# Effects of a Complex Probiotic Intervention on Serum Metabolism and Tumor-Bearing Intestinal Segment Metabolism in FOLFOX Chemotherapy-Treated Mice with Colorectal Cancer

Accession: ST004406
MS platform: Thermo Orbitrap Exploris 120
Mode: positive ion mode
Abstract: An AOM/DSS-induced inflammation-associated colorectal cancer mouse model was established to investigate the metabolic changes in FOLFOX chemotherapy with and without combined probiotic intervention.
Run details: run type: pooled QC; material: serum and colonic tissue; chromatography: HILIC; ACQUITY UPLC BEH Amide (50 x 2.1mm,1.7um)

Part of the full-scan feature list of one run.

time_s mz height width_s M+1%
170 583.545 2.6e5 5 -
170 387.036 3.2e6 7 34
170 274.165 2.2e6 3 -
170 127.123 1.9e6 7 -
170 388.034 1.4e6 7 -
170 189.018 1.3e6 10 -
170 230.044 1.2e6 10 -
170 84.081 8.5e5 11 -
170 294.090 7.3e5 3 -
170 269.113 6.9e5 3 -
170 789.048 5.1e5 7 -
170 160.097 5.1e5 10 -
170 304.198 4.6e5 4 -
170 637.066 4.6e5 5 54
170 575.058 4.1e5 5 55
170 512.050 3.7e5 5 43
170 168.065 3.1e5 5 -
170 291.016 2.5e5 8 -
170 152.070 2.5e5 13 -
171 158.165 3.3e6 13 9
171 773.077 1.6e6 7 23
171 314.136 1.4e6 3 -
171 398.020 1.3e6 8 30
171 83.060 1.3e6 13 -
171 314.032 1.1e6 9 19
171 648.057 9.6e5 7 35
171 398.203 9.4e5 3 -
171 276.101 8.5e5 3 -
171 539.021 7.8e5 7 -
171 148.097 7.8e5 3 -
171 664.032 4.9e5 7 -
171 898.083 3.0e5 7 -
171 710.564 2.6e5 3 -
171 718.552 2.6e5 3 -
171 129.102 2.6e5 13 -
171 361.245 2.4e5 5 -
171 914.060 2.4e5 6 -
172 493.130 3.5e6 3 16
172 120.105 3.3e6 5 -
172 243.101 3.0e6 3 8
172 413.997 1.6e6 8 10
172 523.048 1.6e6 8 8
172 398.033 1.5e6 9 -
172 618.145 1.3e6 3 -
172 120.048 1.1e6 7 -
172 246.022 1.1e6 10 -
172 743.159 9.8e5 3 -
172 288.983 6.6e5 6 -
172 143.118 6.5e5 3 -
172 325.162 6.2e5 4 -
172 273.006 5.8e5 9 -
172 868.174 4.0e5 3 -
172 202.107 2.7e5 2 -
172 585.551 2.7e5 3 -
172 175.119 3.5e6 17 -
172 204.995 1.6e6 7 -
172 265.070 1.2e6 3 14
172 330.010 1.0e6 10 -
172 200.077 6.1e5 3 -
172 219.097 5.4e5 3 -
172 147.113 5.2e5 12 -
172 119.084 4.9e5 3 -
172 241.103 4.2e5 4 -
172 390.085 3.6e5 3 -
172 253.067 2.8e5 3 -
172 234.027 2.6e5 3 -
173 233.113 5.6e5 3 -
173 352.124 4.7e5 4 -
173 241.079 3.7e5 3 -
173 189.179 3.7e5 16 -
173 274.274 3.2e5 13 -
173 294.988 2.6e5 5 -
174 278.117 1.5e6 3 -
174 264.101 5.6e5 3 -
174 371.265 4.4e5 7 22
174 310.965 3.3e5 4 -
174 371.229 3.0e5 3 -
174 222.059 2.6e5 4 -
174 420.001 2.3e5 5 -
174 245.972 2.3e5 3 -
174 274.187 2.1e6 5 11
174 310.140 9.9e5 3 -
174 232.154 7.6e5 3 -
174 316.187 6.9e5 3 -
174 557.125 6.7e5 3 -
174 223.031 4.1e5 3 -
174 212.103 3.1e5 3 -
174 420.018 3.0e5 5 -
174 166.055 2.8e5 5 -
175 165.054 2.8e6 3 -
175 299.119 1.5e6 3 -
175 106.086 1.1e6 3 -
175 136.076 1.1e6 3 8
175 162.112 1.1e6 3 -
175 129.113 1.0e6 12 -
175 329.065 1.0e6 3 -
175 169.986 9.1e5 5 -
175 147.044 8.5e5 3 -
175 264.072 7.6e5 3 -
175 101.107 7.1e5 7 -
175 433.248 6.8e5 3 -
175 345.043 6.5e5 3 -
175 164.109 5.4e5 8 -
175 192.123 5.3e5 18 -
175 185.960 4.9e5 6 -
175 123.044 4.7e5 3 -
175 97.076 4.1e5 12 -
175 286.053 3.6e5 3 -
175 280.049 3.5e5 3 -
175 367.024 3.0e5 3 -
175 174.112 2.5e5 9 -
176 145.133 1.3e6 3 -
176 141.066 1.3e6 3 -
176 309.138 9.0e5 4 -
176 315.093 7.3e5 3 -
176 188.128 7.2e5 5 -
176 188.074 3.7e5 3 -
176 184.003 3.4e5 6 -
176 200.176 2.5e5 8 -
176 318.191 1.1e6 2 -
176 274.049 9.8e5 5 -
176 161.128 7.2e5 4 -
176 225.207 2.9e5 17 -
177 246.145 1.9e6 3 -
177 144.102 9.1e5 5 -
177 313.058 8.4e5 3 -
177 263.055 7.4e5 3 -
177 360.250 6.5e5 3 -
177 268.127 5.1e5 2 -
177 326.207 3.3e5 3 -
178 226.105 3.5e6 3 -
178 214.039 2.7e6 3 -
178 198.061 2.4e6 3 -
178 85.030 2.4e6 3 -
178 239.087 1.9e6 3 -
178 145.049 1.7e6 4 -
178 85.028 1.6e6 3 -
178 199.145 1.2e6 3 -
178 216.072 8.4e5 3 -
178 255.065 7.7e5 3 -
178 85.027 4.6e5 3 -
178 284.100 4.4e5 4 -
178 342.239 3.3e5 4 -
178 323.039 2.5e6 3 -
178 171.149 1.3e6 17 -
178 237.181 1.0e6 9 -
178 329.032 8.2e5 4 -
179 201.934 6.8e5 5 -
179 134.117 5.4e5 5 -
179 174.123 4.1e5 3 -
179 75.055 3.8e5 3 -
180 278.952 3.1e6 7 15
180 160.901 2.4e6 3 -
180 294.929 1.6e6 7 -
180 193.980 1.6e6 3 -
180 316.785 1.6e6 2 -
180 183.005 1.4e6 3 -
180 370.754 1.0e6 2 -
180 120.966 3.5e5 8 -
180 350.896 3.1e5 10 -
180 296.927 2.8e5 9 -
180 140.047 3.0e6 6 -
180 387.936 2.7e6 3 -
180 376.929 2.6e6 7 21
180 218.943 2.1e6 7 -
180 438.033 1.6e6 3 -
180 156.042 1.3e6 6 -
180 193.998 9.1e5 4 -
180 139.915 8.2e5 18 -
180 389.934 7.6e5 3 -
180 279.111 5.4e5 5 -
180 274.910 4.9e5 6 -
180 221.186 3.5e5 5 -
180 220.941 3.5e5 6 -
180 189.967 3.4e5 6 -
180 487.911 3.4e5 3 -
180 193.962 3.0e5 5 -
180 375.803 2.9e5 6 -
181 316.920 3.3e6 5 7
181 392.906 1.4e6 6 -
181 512.874 1.3e6 4 -
181 532.805 1.3e6 5 -
181 485.913 1.2e6 3 -
181 474.906 1.1e6 5 31
181 583.891 8.6e5 3 -
181 572.883 6.6e5 5 28
181 490.883 6.6e5 5 -
181 237.892 5.9e5 5 -
181 416.895 5.8e5 5 -
181 356.855 4.4e5 5 -
181 514.871 4.4e5 3 -
181 208.013 3.4e5 5 -
181 257.992 2.9e5 5 -
181 291.975 2.5e5 5 -
182 434.867 3.4e6 3 -
182 962.681 3.2e6 3 24
182 584.815 2.9e6 3 -
182 238.913 2.9e6 5 -
182 960.691 2.7e6 3 -
182 920.756 2.4e6 3 -
182 414.897 2.0e6 4 -
182 318.878 1.9e6 4 -
182 866.692 1.8e6 3 -
182 922.755 1.7e6 3 -
182 586.813 1.5e6 3 -
182 388.860 1.4e6 4 -
182 826.779 1.4e6 3 -
182 1060.657 1.3e6 3 -
182 716.745 1.2e6 3 -
182 140.936 1.2e6 5 -
182 815.720 1.0e6 3 -
182 376.826 1.0e6 5 -
182 166.951 1.0e6 5 -
182 1062.645 9.8e5 3 -
182 122.924 9.8e5 5 -
182 474.803 9.8e5 3 -
182 814.723 9.3e5 3 -
182 834.689 9.2e5 3 -
182 804.672 9.0e5 3 -
182 624.749 9.0e5 3 -
182 220.901 9.0e5 4 -
182 610.851 8.7e5 3 -
182 706.695 8.5e5 3 -
182 514.833 7.7e5 3 -
182 736.712 7.5e5 3 -
182 728.763 7.5e5 3 -
182 883.678 7.0e5 3 -
182 737.706 6.8e5 3 -
182 294.879 6.6e5 5 -
182 787.685 6.2e5 3 -
182 320.876 5.9e5 3 -
182 610.719 5.8e5 3 -
182 1032.632 5.6e5 3 -
182 490.834 5.5e5 3 -
182 722.728 5.1e5 3 -
182 534.805 5.1e5 5 -
182 687.724 5.1e5 3 -
182 572.781 5.0e5 3 -
182 855.652 4.9e5 3 -
182 112.896 4.9e5 7 -
182 74.085 4.8e5 3 -
182 416.855 4.7e5 3 -
182 433.845 4.7e5 4 -
182 335.868 4.4e5 5 -
182 886.655 4.4e5 3 -
182 650.786 4.3e5 3 -
182 710.791 4.2e5 3 -
182 708.828 3.6e5 3 -
182 817.695 3.6e5 3 -
182 670.860 3.5e5 4 -
182 534.826 3.5e5 3 -
182 362.904 3.3e5 3 -
182 308.850 3.2e5 3 -
182 588.811 2.8e5 3 -
182 138.931 2.5e5 4 -
182 192.906 2.4e6 5 -
182 668.737 1.7e6 5 32
182 334.873 1.4e6 5 -
182 608.718 9.2e5 5 -
182 806.655 8.7e5 3 -
182 767.716 7.9e5 3 -
182 194.905 6.3e5 5 -
182 432.852 6.3e5 3 -
182 572.761 5.6e5 4 -
182 588.860 5.4e5 3 -
182 390.858 5.3e5 4 -
182 612.815 4.5e5 5 -
182 454.832 4.3e5 5 -
182 212.068 3.8e5 3 -
182 738.696 3.8e5 3 -
182 730.760 3.6e5 3 -
182 614.812 3.5e5 5 -
182 334.918 3.4e5 5 -
182 552.809 3.3e5 4 -
182 394.904 2.9e5 5 -
182 77.928 2.5e5 5 -
183 630.782 2.5e6 5 17
183 428.796 2.5e6 5 -
183 472.785 2.4e6 5 -
183 180.871 2.3e6 7 -
183 274.852 1.6e6 6 -
183 474.784 1.2e6 5 -
183 632.761 9.5e5 5 -
183 526.772 9.2e5 5 -
183 570.760 9.1e5 5 -
183 770.692 8.0e5 3 -
183 280.865 6.8e5 3 -
183 510.741 6.8e5 5 -
183 182.888 6.7e5 3 -
183 378.842 6.6e5 3 -
183 634.765 5.8e5 4 -
183 276.850 5.7e5 6 -
183 376.807 4.5e5 5 -
183 380.839 4.3e5 3 -
183 138.919 4.3e5 7 -
183 473.783 3.2e5 4 -
183 512.740 3.0e5 5 -
183 730.740 3.0e5 4 -
183 184.885 3.0e5 3 -
183 385.185 2.4e5 4 -
183 334.814 2.3e5 5 -
184 412.764 2.7e6 5 -
184 338.076 2.5e6 3 -
184 86.909 2.1e6 5 -
184 374.809 1.2e6 6 -
184 414.762 1.1e6 4 -
184 474.764 1.1e6 4 -
184 634.740 6.9e5 3 -
184 534.784 6.0e5 5 -
184 222.823 5.8e5 3 -
184 772.656 4.9e5 3 -
184 572.740 4.8e5 4 -
184 246.156 4.5e5 3 -
184 468.731 3.1e5 3 -
184 336.852 3.0e5 6 -
184 224.821 3.0e5 3 -
184 566.708 2.5e5 4 -
184 536.785 2.4e5 5 -
184 636.719 5.9e5 4 -
184 674.676 5.5e5 4 -
184 672.697 5.3e5 3 -
184 476.763 4.6e5 7 -
184 536.764 3.9e5 5 -
184 574.718 3.9e5 3 -
184 512.720 2.7e5 3 -
185 232.842 3.1e6 6 -
185 260.171 2.4e6 5 11
185 370.754 2.4e6 6 -
185 414.744 1.4e6 6 -
185 476.744 1.4e6 6 -
185 372.752 1.0e6 5 -
185 276.831 9.2e5 6 -
185 129.113 8.0e5 13 -
185 234.840 7.6e5 7 -
185 237.003 4.9e5 2 -
185 284.064 4.5e5 3 -
185 196.952 3.1e5 8 -
185 338.832 2.9e5 6 -
185 278.829 2.7e5 5 -
186 70.065 1.3e6 4 -
186 376.788 1.2e6 6 -
186 174.124 9.2e5 3 -
186 478.742 6.4e5 6 -
186 161.092 5.6e5 3 -
186 120.096 4.8e5 7 -
186 378.786 4.4e5 5 -
186 318.783 4.3e5 6 -
186 516.698 3.0e5 5 -
186 614.653 2.9e5 3 -
186 454.698 2.7e5 5 -
186 162.112 1.5e6 3 -
186 638.699 1.5e6 5 22
186 576.699 1.1e6 5 23
186 676.653 8.2e5 5 27
186 514.699 6.8e5 6 -
186 416.742 6.4e5 7 -
186 452.699 4.9e5 5 -
186 776.610 4.4e5 4 36
186 538.743 4.1e5 5 -
186 838.612 3.5e5 4 30
186 876.568 3.3e5 4 56
186 227.032 2.8e5 3 -
186 120.048 2.5e5 11 -
187 306.049 5.4e5 2 -
187 738.654 4.7e5 5 30
187 415.738 4.4e5 9 -
187 170.117 4.4e5 8 -
187 256.082 3.4e5 3 -
187 127.050 3.4e5 10 -
187 191.102 3.1e5 3 -
187 477.739 2.9e5 9 -
187 354.780 2.7e5 11 -
187 131.101 2.6e5 14 -
187 642.697 2.5e5 5 -
188 218.139 3.4e6 3 11
188 333.793 4.2e5 10 -
188 114.031 2.0e6 3 -
188 298.813 7.7e5 12 -
188 158.188 2.9e5 3 -
189 167.244 2.6e6 3 -
189 83.120 1.2e6 3 -
189 122.082 8.9e5 3 -
189 86.129 7.5e5 3 -
189 170.254 5.7e5 3 -
189 107.114 2.6e5 3 -
190 332.031 4.6e5 9 -
190 130.086 4.1e5 6 -
190 252.999 2.8e5 3 -
190 277.826 2.7e5 12 -
190 165.051 1.9e6 14 -
190 146.081 9.1e5 6 -
190 177.087 8.3e5 3 -
190 181.028 8.1e5 14 -
190 195.881 4.2e5 13 -
190 260.124 2.9e5 5 -
191 196.097 1.1e6 3 -
191 131.118 1.0e6 8 -
191 186.112 3.4e5 5 -
192 184.090 1.9e6 3 8
192 201.117 1.2e6 3 17
